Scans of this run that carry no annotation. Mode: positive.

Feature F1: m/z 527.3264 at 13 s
strong (>30%): 365.1064 527.3265 129.1384 84.0790 305.0712 227.2234 112.1113 193.0567 347.0900 346.1101 194.1028 234.0676 245.0479
medium (5-30%): 336.0594 255.0698 355.1128 219.1483 275.0775

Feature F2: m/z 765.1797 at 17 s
strong (>30%): 365.1048
medium (5-30%): 423.0634 366.1088 425.0621
weak (<5%): 424.0659 367.1115

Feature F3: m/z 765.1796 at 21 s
strong (>30%): 365.1054
medium (5-30%): 423.0636 366.1087
weak (<5%): 425.0609 424.0682 367.1108

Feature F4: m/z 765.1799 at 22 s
strong (>30%): 365.1060
medium (5-30%): 423.0640 366.1094 425.0645

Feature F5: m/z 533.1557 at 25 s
strong (>30%): 362.0972 272.0661 191.0379 281.0694
medium (5-30%): 263.0591 353.0883 182.0335 321.0468 344.0888 200.0431 209.0480 363.1018 354.0947 127.0398 251.0604 279.0428 242.0610 161.0310

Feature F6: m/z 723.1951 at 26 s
strong (>30%): 381.0793
medium (5-30%): 382.0826 365.1052 383.0786
weak (<5%): 277.0012 154.0507 353.0845 399.0606 279.0373

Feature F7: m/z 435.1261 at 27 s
strong (>30%): 279.0386 365.1043 261.0255
medium (5-30%): 191.0398 362.0985 321.0503 264.0656 366.1140 182.0350 272.0630 353.0992 201.0074 280.0379 200.0453 152.0232 198.9662 161.0216 177.0086

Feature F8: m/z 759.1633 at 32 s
strong (>30%): 483.1004 321.0501 435.0580 603.1378 279.0379
medium (5-30%): 417.0443 484.1050 604.1384 441.0934 365.1237 485.1074 437.0483 365.0974 419.0439 323.0590 169.1409 393.0681 261.0250

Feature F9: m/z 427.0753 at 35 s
strong (>30%): 279.0367 261.0262 365.1036
medium (5-30%): 189.0043 195.0163 124.9973 321.0521 201.0084 143.0022 203.0252 84.9627 126.0586 158.1093 237.0256 196.0041 240.0186 248.0028 262.0456

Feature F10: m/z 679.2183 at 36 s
strong (>30%): 365.1050
medium (5-30%): 337.0994 366.1037 483.2350 240.1388 362.0973
weak (<5%): 465.2228 330.1438 411.9864 218.0906 320.0636 435.2281 338.1180 222.1239 353.0852 210.1171 622.0091 193.0977

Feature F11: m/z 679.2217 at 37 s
strong (>30%): 365.1049
medium (5-30%): 366.1067 465.2333 337.1036 483.2463 367.1121 435.2232 447.2315 302.1423
weak (<5%): 348.1608 233.9813 357.2056 391.0284 266.1589 129.1071 221.0980 347.1027 321.0509

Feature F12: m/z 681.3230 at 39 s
strong (>30%): 365.1027
medium (5-30%): 435.2250 366.1125 465.2270 483.2516 447.2313 466.2390 337.1022 622.0530 302.1489 399.2139 236.1010 227.1507 85.0257 344.0165 330.1451 437.0553 306.1498

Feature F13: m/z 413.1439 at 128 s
strong (>30%): 136.0615 162.0399
medium (5-30%): 281.0978 312.9154 329.2085 369.1075 120.0640 220.9544 195.9763 302.9424 316.9887 185.0175 163.0577 222.9311 243.9571 276.9266 376.2607 301.9758

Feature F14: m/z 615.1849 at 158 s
strong (>30%): 337.1054 338.1082
medium (5-30%): 301.0722 279.0907 129.1055 323.0491 409.9993 523.1870 339.8761
weak (<5%): 431.8223 266.9823 312.1776 352.0919 502.0252 158.0634 495.4871 396.1870 336.9222

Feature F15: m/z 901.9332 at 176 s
strong (>30%): 226.1186 341.1818 227.1226
medium (5-30%): 185.0935 324.1524 115.0856 873.4202 198.1261 110.0766 872.9112 116.0704 240.1361 460.2305 901.9387 227.1002 794.9166 204.0914 209.0921

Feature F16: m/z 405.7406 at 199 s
strong (>30%): 129.1025 226.1537 226.1180 185.0923 357.2466
medium (5-30%): 196.1435 197.1264 260.1992 195.0777 244.1683 196.0560 198.1232 207.1132 213.0909 243.1677 323.1319 185.0688 225.1678

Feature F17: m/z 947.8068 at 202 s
strong (>30%): 366.1394 138.0540 204.0856 168.0653 186.0763
medium (5-30%): 367.1448 266.1255 379.2070 542.2715 368.1484 543.2731 862.4758 144.0685 155.0900 205.0870 139.0557 169.1366 361.2052

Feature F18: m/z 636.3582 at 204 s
strong (>30%): 420.2310 183.1489 448.2314 420.7266 205.1193 208.1056 393.2118 294.1814 252.1078 588.3508 363.2066 110.0715 211.1446 627.3537 169.1308 334.1842 415.2589 469.2526

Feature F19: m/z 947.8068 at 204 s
strong (>30%): 945.5308 946.0297 414.2355 366.1416 204.0880 138.0535 665.3945
medium (5-30%): 453.2459 566.3242 354.1817 168.0672 186.0751 266.1238 226.1170 211.1432 467.2565 126.0562 356.2315

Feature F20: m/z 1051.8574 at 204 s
strong (>30%): 204.0876 366.1384 168.0645 138.0560
medium (5-30%): 169.0695 367.1387 854.4259 139.0648 561.2426 578.2740 1005.0109 691.3428 966.0181 126.0564 927.7566 937.5443 529.2272 513.8137

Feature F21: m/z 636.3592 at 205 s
strong (>30%): 110.0707 420.2318 294.1808 448.2325 252.1105 183.1497 363.2076 208.1084 209.0925 588.3473 205.1188 393.2151 420.7287 322.1762 392.2311 379.1725
medium (5-30%): 468.7601 181.0958

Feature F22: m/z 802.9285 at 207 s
strong (>30%): 345.1770 226.1181
medium (5-30%): 198.1227 327.1691 346.1816 581.2736 780.4240 709.3328 436.2531 248.1257 328.1511 726.3538 230.1136 555.3160 294.1835 347.1803 115.0847 470.2436

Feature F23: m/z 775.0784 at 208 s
strong (>30%): 691.3529 476.2356 763.4079 280.1660 448.2312 365.2049 692.3525 211.1452 729.4049 567.2856 136.0766 525.7745 578.2673 197.1278 522.7907 252.1119 110.0719 282.1801

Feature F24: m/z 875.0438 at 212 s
strong (>30%): 392.1564 521.1964 133.0607 323.1326 183.1509 626.2363 435.1650 314.1390 303.1099 410.1691 296.1197 227.1049 393.1595
medium (5-30%): 167.0807 297.1273 211.1443 217.0851 401.1631

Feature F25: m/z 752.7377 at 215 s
strong (>30%): 226.1188 136.0745 211.1458 227.1030 752.7392 283.1283 198.1246 183.1491 197.1301 740.4298
medium (5-30%): 226.1549 340.1898 310.2159 212.1467 297.1902 184.1581 452.2225 511.7765

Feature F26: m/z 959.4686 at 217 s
strong (>30%): 286.1758
medium (5-30%): 211.1422 183.1499 287.1781 189.1228 274.0918 385.2468 858.9047 858.4021 787.6008 859.4120 212.1473 171.1110
weak (<5%): 797.4310 184.1506 168.0641 126.0529 858.6470

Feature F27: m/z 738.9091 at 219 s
strong (>30%): 211.1440 244.1644 738.9069 183.1492 226.1186 584.3068 340.1851 600.2676 310.2123
medium (5-30%): 643.3167 699.3368 212.1489 197.1273 169.1350 584.8074 452.2205 239.1127 565.2960

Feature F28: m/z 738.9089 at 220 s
strong (>30%): 244.1661 211.1440 738.9103 226.1165 183.1484 340.1888 584.3086
medium (5-30%): 600.2658 310.2137 227.1023 147.1127 584.8108 452.2154 226.1506 199.1115 341.1921 699.3411 565.2945

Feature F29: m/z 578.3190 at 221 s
strong (>30%): 205.1196 110.0695 261.1252 448.2305 571.2855 169.1334 233.1307 519.2605 252.1113 298.1733 136.0768
medium (5-30%): 478.2599 420.2328 211.1426 183.1528 461.2416 159.1136 443.2326

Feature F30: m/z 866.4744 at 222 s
strong (>30%): 866.4720 261.1234 233.1269 415.2557
medium (5-30%): 659.3544 729.4012 197.1287 110.0717 589.2982 360.1924 426.2350 183.1483 211.1449 461.2417 659.8514 298.1758 764.4175 448.2300

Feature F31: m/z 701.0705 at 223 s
strong (>30%): 226.1180 211.1430 200.1038 354.1772 201.0872 218.1169 339.2058 453.2470 677.3974 552.3229 325.1861
medium (5-30%): 183.1474 436.2278 678.4037 233.1257 553.3247 324.2247 414.2301

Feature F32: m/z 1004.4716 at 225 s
strong (>30%): 274.0910 204.0864
medium (5-30%): 366.1384 292.1031 332.1459 138.0538 186.0766 168.0680 256.0781 628.3554 333.1500 838.4892 126.0553 179.0325 144.0670 275.0926 542.2889 205.0920

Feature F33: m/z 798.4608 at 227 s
strong (>30%): 438.2338 323.1720 226.1184
medium (5-30%): 341.1800 439.2390 195.1105 324.1750 536.3227 227.1015 440.2516 535.3264 116.0694 422.2378 431.2546 479.2795 723.4393 325.1750 383.2099

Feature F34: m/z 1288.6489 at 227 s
strong (>30%): 366.1409 204.0856 138.0545
medium (5-30%): 168.0627 186.0772 367.1463 569.2081 372.1541 126.0563 206.0837 274.0920 365.0993 933.5152 862.4739 96.0438 783.3874 1131.2494
weak (<5%): 1070.1350

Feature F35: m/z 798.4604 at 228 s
strong (>30%): 438.2324 226.1192 323.1711
medium (5-30%): 341.1800 439.2334 212.1376 270.1805 197.1308 186.0782 721.4420 101.0720 436.2532 115.0896 195.1086 367.2286 171.1100 227.0990 305.1560

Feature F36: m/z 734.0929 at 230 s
strong (>30%): 354.1788 201.0870 453.2444 183.1462 226.1194 213.1601 185.1642 414.2353 552.3155 310.2119 454.2490 218.1115 663.3795
medium (5-30%): 197.1308 325.1861 425.2466 184.1550 423.2962

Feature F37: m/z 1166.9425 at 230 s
strong (>30%): 204.0872 366.1398 186.0753
medium (5-30%): 144.0638 168.0643 862.4736 367.1393 372.1512 485.2313 286.1784 598.3190 138.0561 205.0886 1045.5669 126.0568 666.3757 863.4857 1136.1167

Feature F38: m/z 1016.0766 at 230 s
strong (>30%): 343.1976
medium (5-30%): 344.2000 243.1081 197.1259 426.2322 875.5280 226.0802 763.4001 169.1358 211.1414 280.1639 183.1468 735.3997 340.1972 523.2928 783.3873 485.2367 126.0554

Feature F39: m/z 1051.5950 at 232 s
strong (>30%): 414.2345 218.1123
medium (5-30%): 415.2386 325.1880 875.5326 200.1022 201.0897 876.5396 169.1333 454.2427 197.1283 453.2424 776.4739 383.2077 513.3133 317.1847 397.2093 844.9851

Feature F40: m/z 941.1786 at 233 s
strong (>30%): 268.1652 367.2336 226.1184 169.0987 480.3195 200.1027 467.2606 679.4103
medium (5-30%): 566.3284 874.8111 368.2375 240.1733 875.1416 368.1928 874.4759 183.0773 339.2388 198.1230

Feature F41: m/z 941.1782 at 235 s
strong (>30%): 268.1655 367.2339 226.1173 200.1041 467.2569 169.0959 480.3188 679.4138
medium (5-30%): 566.3317 874.8137 240.1700 368.2357 339.2411 875.1443 283.1287 422.2397 169.1327 452.3198

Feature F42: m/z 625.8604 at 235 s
strong (>30%): 623.0291 354.1761 624.0382 622.0274 541.0047 233.1282
medium (5-30%): 226.1190 559.0206 116.0689 453.2498 211.1434 136.0770 115.0877 240.0946 261.1256 331.9507 566.3314 549.3378

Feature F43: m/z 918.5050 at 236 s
strong (>30%): 438.2363 226.1206 436.2565 323.1710 439.2363
medium (5-30%): 624.3657 437.2560 341.1827 408.2554 345.1723 564.2802 240.0970 440.2577 351.2003 227.1193 473.7666 324.1746 625.3748

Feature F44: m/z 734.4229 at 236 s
strong (>30%): 453.2454 226.1180 200.1035 201.0858 185.1646 354.1765 325.1885 552.3113 213.1608 383.2024 414.2325 218.1129 169.1328 553.3116 198.1247 310.2114 211.1436 536.2798

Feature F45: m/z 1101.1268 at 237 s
strong (>30%): 414.2359
medium (5-30%): 415.2389 218.1143 974.6053 813.4193 325.1865 201.0853 200.1005 354.1789 453.2490 553.3182 513.3088 416.2415 423.2994 762.4532 552.3245 876.5331 975.6047

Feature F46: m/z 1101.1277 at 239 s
strong (>30%): 414.2345 218.1139 438.2305
medium (5-30%): 974.6034 975.6047 325.1838 204.0876 226.1206 423.2969 228.1340 415.2357 697.3696 168.0665 513.3040 550.2142 552.3041 235.1475 1070.8510

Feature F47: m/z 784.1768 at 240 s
strong (>30%): 243.1090 372.1506 280.1652 136.0750 205.1185 183.1487 226.0822 169.1337 485.2367 729.4026 252.1089 448.2304 211.1434 298.1765 197.1298 282.1811
medium (5-30%): 701.3807 365.2077

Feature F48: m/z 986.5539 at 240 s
strong (>30%): 478.2661 986.5579 379.1981 351.2049 608.3759 244.1653 495.2897 591.3498 450.2745
medium (5-30%): 479.2703 977.5494 226.1161 978.0435 977.0494 396.2218 268.1640 297.1602 380.1987

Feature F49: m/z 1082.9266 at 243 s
strong (>30%): 426.2336 862.4709 839.4448 572.3262 784.9393 711.4017 598.3207 298.1735 572.8273 485.2324 1052.0681 729.3987 197.1277 280.1661 839.9525 448.2344 757.9207 701.8838

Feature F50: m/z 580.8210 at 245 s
strong (>30%): 201.1240 229.1192 116.0699
medium (5-30%): 110.0701 202.1284 183.1476 494.2306 365.1890 211.1451 472.1978 466.2388 226.1544 251.1533 223.1541 185.0955 358.1656 86.0965 226.1127

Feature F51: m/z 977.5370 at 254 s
strong (>30%): 478.2655 379.1968 351.2024 591.3496
medium (5-30%): 450.2714 479.2692 380.2024 226.1189 244.1655 352.2124 143.1188 584.3045 592.3513 739.4105 451.2740 942.4913 252.1342 169.1309

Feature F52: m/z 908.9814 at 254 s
strong (>30%): 268.1280 286.1408 908.9800 573.3264 381.2113 399.2201 226.1536 507.2260 371.2269
medium (5-30%): 269.1299 709.3708 574.3199 327.2003 353.2183 339.2382 245.1286 845.4116 197.1250

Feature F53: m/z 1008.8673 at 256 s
strong (>30%): 1008.8669 244.1279 504.2429 467.2473
medium (5-30%): 354.1646 183.1473 415.2563 298.1734 439.2555 862.4777 729.3987 197.1256 280.1657 426.2337 580.3295 408.2234 211.1460 136.0736

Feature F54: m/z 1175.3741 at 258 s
strong (>30%): 366.1381 204.0861 138.0543 168.0655
medium (5-30%): 186.0759 367.1431 126.0536 325.1844 509.3049 169.0707 169.1301 862.4866
weak (<5%): 608.3752 197.1299 721.4554 396.2307 495.2913 274.0919

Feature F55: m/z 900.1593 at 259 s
strong (>30%): 573.3232 314.1827 226.1560 215.1147 507.2220 226.1193 245.1284 172.1080 217.1332 709.8690 339.2372 709.3698 129.1010
medium (5-30%): 297.1534 574.3307 339.2039 197.1289 456.2596

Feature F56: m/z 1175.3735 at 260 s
strong (>30%): 204.0851 366.1365 138.0536 168.0645 367.1451
medium (5-30%): 186.0757 169.1329 144.0705 197.1316 126.0536 110.0717 397.2256 862.4656 731.2673 608.3743 205.0957 325.1858 834.5494

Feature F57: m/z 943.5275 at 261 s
strong (>30%): 299.1700 228.1342 205.1190 729.4073 280.1659 412.2524 211.1439 572.3328 862.4732 525.3342 136.0751 183.1483 426.2318 197.1290
medium (5-30%): 298.1780 730.4041 448.2298 169.1332

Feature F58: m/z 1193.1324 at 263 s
strong (>30%): 366.1388 204.0859 138.0544 186.0753 168.0654
medium (5-30%): 126.0540 367.1415 325.1869 396.2263 566.3285 622.4016 139.0570 205.0881 679.4092 169.0661 407.1635 345.1776
weak (<5%): 862.4745

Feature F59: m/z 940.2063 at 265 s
strong (>30%): 217.1179 331.1616 603.3478 659.8909
medium (5-30%): 603.8438 261.1221 376.1855 716.9318 233.1271 716.4308 538.8266 721.4596 660.3908 354.1789 226.1198 483.3130 218.1196 325.1847

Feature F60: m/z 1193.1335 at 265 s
strong (>30%): 345.1756 366.1389 226.1208 204.0860
medium (5-30%): 186.0756 780.4312 436.2566 168.0639 555.3099 327.1638 138.0555 367.1427 248.1212 346.1784 187.0776 556.3093 437.2518 274.0892

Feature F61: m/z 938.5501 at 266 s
strong (>30%): 217.1185 331.1602 603.3447
medium (5-30%): 603.8503 659.8889 716.4282 721.4618 660.3932 716.9338 538.8283 218.1208 297.1083 772.9684 539.3320 622.3878 372.1523 608.3820 930.0349

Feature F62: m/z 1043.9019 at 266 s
strong (>30%): 226.1193 341.1815 511.2888
medium (5-30%): 887.4752 342.1815 138.0548 905.4827 204.0870 227.1212 825.4290 327.1656 624.3666 533.3084 168.0638 436.2448 886.4688 274.0905 366.1398

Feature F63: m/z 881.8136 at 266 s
strong (>30%): 226.1186 341.1817
medium (5-30%): 436.2559 323.1726 240.0978 198.1238 624.3727 227.1192 564.2748 437.2583 342.1853 339.1659 511.2887 533.3036 721.4210 211.1435 325.1872 453.2449

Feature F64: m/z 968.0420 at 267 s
strong (>30%): 226.1185 197.1299 169.1331 622.3876 396.2234 261.1231 136.0766 280.1627 608.3719 763.4055 183.1502 729.4036 522.7961 248.1256 603.3486 325.1859 523.2948 448.2269

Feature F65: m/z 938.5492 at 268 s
strong (>30%): 217.1163 331.1602
medium (5-30%): 659.8868 716.4266 325.1880 138.0540 603.3419 716.9343 226.1162 660.3847 169.1302 274.0941 660.8846 376.1832 314.1346 204.0855 186.0759 297.1108

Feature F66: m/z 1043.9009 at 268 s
strong (>30%): 226.1163 341.1831 511.2852 624.3660
medium (5-30%): 183.1469 309.1562 138.0541 198.1231 887.4710 905.4775 825.4241 323.1688 274.0933 806.4168 204.0879 906.4966 888.4745 211.1440

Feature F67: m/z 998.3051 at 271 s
strong (>30%): 169.1345 197.1280 998.2963 325.1854 211.1435 280.1648 495.2897 415.2564 862.4814 205.1162 298.1746 608.3765 572.3285 721.4599 426.2334 396.2257 183.1502 729.4030

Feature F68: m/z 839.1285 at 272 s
strong (>30%): 226.1179 341.1794 183.1476 323.1689
medium (5-30%): 436.2566 198.1232 624.3704 227.1208 788.4014 211.1438 342.1854 511.2924 115.0829 325.1848 324.1592 806.4258 723.4329 308.1579

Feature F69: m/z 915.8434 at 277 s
strong (>30%): 345.1758 226.1178
medium (5-30%): 436.2541 346.1785 183.1488 198.1239 248.1243 697.3690 327.1667 607.3176 328.1512 211.1446 227.1202 470.2406 408.2627 323.1718 409.2442 452.2848

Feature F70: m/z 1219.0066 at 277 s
strong (>30%): 409.2426 862.4729 1143.6475 784.9444 426.2325 381.2476 522.3240 1144.6532 169.1316 197.1261 410.2445
medium (5-30%): 204.0844 226.1178 298.1753 764.4259 893.4673 1006.5525 785.4479

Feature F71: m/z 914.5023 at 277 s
strong (>30%): 345.1764 226.1176
medium (5-30%): 436.2550 346.1794 211.1420 183.1469 198.1227 227.1220 323.1701 230.1150 408.2611 780.4241 328.1495 607.3157 327.1650 437.2649 494.2384 470.2439

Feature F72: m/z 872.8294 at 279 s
strong (>30%): 226.1188 345.1778 436.2538 183.1472
medium (5-30%): 211.1460 478.2726 198.1240 323.1696 204.0852 780.4296 688.4123 327.1659 365.1920 453.2409 230.1158 346.1776 393.7336 328.1501

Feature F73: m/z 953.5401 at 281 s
strong (>30%): 345.1773 226.1199
medium (5-30%): 183.1487 346.1771 436.2539 169.0963 211.1457 115.0858 323.1725 274.0892 720.4044 227.1199 354.1735 780.4178 327.1642 437.2610 198.1230 340.1601

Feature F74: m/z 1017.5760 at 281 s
strong (>30%): 226.1178 211.1438 183.1488 410.2386
medium (5-30%): 261.1254 437.2213 367.2336 217.1318 136.0759 169.0954 473.2337 282.1797 120.0795 138.0563 566.3379 890.5438 683.3674 268.1597

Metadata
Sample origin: Homo sapiens
MS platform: maXis
Study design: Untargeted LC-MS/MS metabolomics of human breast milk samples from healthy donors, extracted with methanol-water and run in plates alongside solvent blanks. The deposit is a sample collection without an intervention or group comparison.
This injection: material: breast milk; method: positive ESI, C18 RP-UPLC, maXis Impact, 5 uL injection; clinical group: healthy; extract: methanol-water (4:1)
